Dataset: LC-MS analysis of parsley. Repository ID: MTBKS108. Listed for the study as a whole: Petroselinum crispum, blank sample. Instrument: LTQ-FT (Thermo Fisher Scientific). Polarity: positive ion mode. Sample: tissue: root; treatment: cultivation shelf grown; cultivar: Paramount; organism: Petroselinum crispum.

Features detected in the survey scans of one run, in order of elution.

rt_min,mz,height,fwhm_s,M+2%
13.91,552.8898,1.2e5,11,-
13.91,546.2025,1.2e5,8,-
13.91,691.1078,1.2e5,18,-
13.91,519.2120,1.2e5,11,21
13.91,962.2457,1.2e5,11,-
13.91,562.9523,1.1e5,11,-
13.91,750.2046,1.1e5,11,-
13.91,1120.6127,1.1e5,10,-
13.91,843.0973,9.9e4,11,-
13.91,614.7401,9.9e4,13,-
13.91,440.1757,9.8e4,6,-
13.91,1124.1124,9.7e4,10,-
13.91,516.9745,9.6e4,13,-
13.91,560.3227,9.2e4,11,-
13.91,673.2217,9.1e4,11,-
13.91,562.0730,9.1e4,11,-
13.91,677.0214,8.7e4,11,-
13.91,747.0896,8.7e4,11,-
13.91,561.1965,8.6e4,13,-
13.91,675.7501,8.3e4,11,-
13.91,518.4640,8.2e4,11,-
13.91,502.6279,8.2e4,13,-
13.91,789.8310,8.2e4,10,-
13.91,959.6795,8.1e4,13,-
13.91,748.6440,8.1e4,13,-
13.91,736.2072,8.0e4,5,-
13.91,1122.3599,7.9e4,10,-
13.91,612.6470,7.8e4,13,-
13.91,525.1672,7.5e4,6,-
13.91,952.2705,7.4e4,6,-
13.91,1127.6352,7.4e4,10,-
13.91,414.1968,7.3e4,8,-
13.91,1382.1655,7.0e4,15,-
13.91,1125.8708,6.9e4,10,-
13.91,481.1347,6.6e4,11,-
13.91,338.1443,6.4e4,6,-
13.91,613.6919,6.4e4,11,-
13.91,394.9252,6.2e4,16,-
13.91,847.0662,6.0e4,11,-
13.91,518.8379,6.0e4,11,-
13.91,563.8342,5.6e4,11,-
13.91,646.1759,5.6e4,10,-
13.91,1353.9956,5.6e4,6,-
13.91,519.5869,5.3e4,10,-
13.91,518.0908,5.3e4,10,-
13.91,1105.7483,5.3e4,15,-
13.91,610.5682,5.3e4,11,-
13.91,604.2016,5.2e4,6,-
13.91,481.7789,4.8e4,10,-
13.91,400.1812,4.7e4,6,-
13.91,845.0774,4.7e4,10,-
13.91,425.3051,4.6e4,18,-
13.91,482.1017,4.6e4,10,-
13.91,480.4922,4.5e4,10,-
13.91,921.4638,4.5e4,8,-
13.91,846.0708,4.5e4,13,-
13.91,483.7216,4.4e4,13,-
13.91,1343.8836,4.2e4,6,-
13.91,671.9649,4.1e4,15,-
13.91,841.1268,4.1e4,10,-
13.91,1348.9174,3.9e4,6,-
13.91,301.0429,3.9e4,10,-
13.91,460.7444,3.9e4,10,-
13.91,483.0722,3.8e4,11,-
13.91,614.3016,3.8e4,11,-
13.91,559.4517,3.7e4,13,-
13.91,963.5336,3.6e4,11,-
13.91,1129.4042,3.6e4,11,-
13.91,552.8709,3.6e4,8,-
13.91,450.5054,3.4e4,16,-
13.91,479.8518,3.4e4,13,-
13.91,960.9606,3.3e4,13,-
13.91,384.1496,3.3e4,8,-
13.91,840.1454,3.3e4,13,-
13.91,560.7594,3.2e4,15,-
13.91,957.1277,3.2e4,10,-
13.91,394.9198,3.2e4,13,-
13.91,516.2329,3.0e4,10,-
13.91,228.0501,2.9e4,8,-
13.91,446.1506,2.9e4,8,-
13.91,561.6345,2.8e4,11,-
13.94,502.6382,1.0e5,8,-
13.94,789.8491,9.0e4,13,-
13.94,508.1707,8.1e4,6,-
13.94,394.9321,7.8e4,15,-
13.94,647.2136,7.4e4,8,-
13.94,1382.2000,7.1e4,11,-
13.94,307.0831,6.1e4,6,-
13.94,839.1655,5.9e4,13,-
13.94,425.3113,5.6e4,10,-
13.94,256.1284,5.5e4,10,-
13.94,1105.7750,5.4e4,11,-
13.94,368.6022,5.4e4,10,-
13.94,921.4882,5.2e4,11,-
13.94,460.7511,5.0e4,10,-
13.94,520.7146,4.5e4,13,-
13.94,723.2178,4.3e4,10,-
13.94,615.7919,3.8e4,13,-
13.94,844.3290,3.4e4,8,-
13.94,520.3381,3.4e4,10,-
13.94,674.4835,3.4e4,11,-
13.94,480.8133,3.4e4,11,-
13.94,691.2100,3.1e4,5,-
13.94,1118.8706,3.1e4,11,-
13.94,448.2604,3.1e4,11,-
13.94,478.1253,3.0e4,5,-
13.97,385.1335,6.6e4,10,-
13.97,321.0814,4.6e4,11,-
13.97,628.1767,4.0e4,7,-
13.97,685.1696,3.9e4,10,-
13.97,678.2383,3.8e4,8,-
13.97,390.1391,3.0e4,5,-
14.00,321.0926,9.8e4,12,-
14.00,488.2335,6.2e4,15,-
14.00,531.2031,4.5e4,10,-
14.00,772.3075,3.7e4,9,-
14.03,744.2756,5.6e4,11,-
14.08,322.1130,7.4e4,9,-
14.08,614.3372,5.6e4,11,-
14.08,388.1810,5.1e4,22,-
14.08,627.1163,4.6e4,13,-
14.08,409.1104,3.6e4,14,-
14.08,229.1546,3.0e4,16,-
14.08,606.1870,2.9e4,13,-
14.12,552.9241,3.6e4,19,-
14.15,614.3437,4.0e4,14,-
14.18,592.2076,4.0e4,18,-
14.18,691.1145,3.3e4,6,-
14.21,585.1058,1.2e5,19,9
14.21,237.0604,3.9e4,17,-
14.21,242.9900,3.8e4,17,-
14.24,222.0607,5.2e4,13,-
14.24,489.1922,3.0e4,38,-
14.24,222.0600,2.9e4,19,-
14.27,344.0908,3.1e4,29,-
14.30,614.2981,3.0e4,13,-
14.33,201.0029,3.2e4,10,-
14.40,723.1951,4.0e4,34,-
14.47,702.2653,6.3e4,37,-
14.62,614.3221,3.7e4,24,-
14.65,751.1350,3.3e4,57,-
14.68,573.1057,7.3e4,21,9
14.68,589.0694,5.2e4,65,-
14.68,691.1179,3.3e4,21,-
14.68,210.0598,3.0e4,7,-
14.74,552.1765,8.7e4,51,-
14.74,342.0850,7.0e4,15,7
14.74,552.8961,3.3e4,30,-
14.80,552.8875,3.2e4,12,-
14.84,230.9901,1.1e5,37,8
14.91,402.0875,1.1e5,27,-
14.91,614.3085,4.0e4,23,-
14.91,552.8792,3.6e4,23,-
14.91,691.0944,3.4e4,19,-
14.94,409.0190,9.0e4,47,-
14.94,437.9724,6.9e4,45,-
14.94,230.9892,5.6e4,43,17
14.98,423.0168,1.3e5,35,8
14.98,438.9801,1.1e5,39,-
14.98,210.0600,8.4e4,37,-
14.98,599.0570,5.1e4,32,-
14.98,601.0458,3.7e4,35,-
15.01,631.0070,8.8e4,32,-
15.08,648.0781,3.2e4,43,-
15.08,552.8904,3.1e4,8,-
15.15,614.3225,3.7e4,12,-
15.15,691.1100,3.1e4,12,-
15.15,361.1531,2.9e4,41,-
15.19,647.0745,1.3e5,45,-
15.19,615.1250,4.0e4,47,-
15.24,455.0479,4.5e4,68,-
15.24,418.1551,3.0e4,57,-
15.24,855.1689,3.0e4,28,-
15.27,614.3484,3.2e4,16,-
15.34,617.1136,5.0e4,57,-
15.44,663.1424,3.0e4,39,12
15.44,614.3388,2.9e4,22,-
17.32,259.0922,8.1e4,8,-
17.42,700.2861,4.2e4,200,-
17.59,259.0919,4.9e4,17,-
17.90,614.3207,2.9e4,16,-
18.10,487.2129,5.5e4,185,-
18.14,522.2062,4.9e4,70,-
18.17,524.1968,8.3e4,97,-
18.21,862.3543,4.3e4,62,14
18.38,379.0997,6.9e4,165,2
18.45,699.3105,4.0e4,93,-
18.48,719.2366,7.2e4,138,-
19.14,470.2228,5.5e4,53,-
19.57,360.1496,2.9e4,57,-
19.64,522.2024,3.0e4,20,-
20.26,648.2272,1.0e5,9,-
20.26,638.2131,8.3e4,9,-
20.26,621.1867,5.8e4,9,-
20.29,562.9530,4.4e4,19,-
20.29,210.0600,4.2e4,10,-
20.29,517.7171,4.2e4,19,-
20.29,964.8266,4.2e4,21,-
20.29,500.1173,4.1e4,7,-
20.29,962.2447,3.9e4,19,-
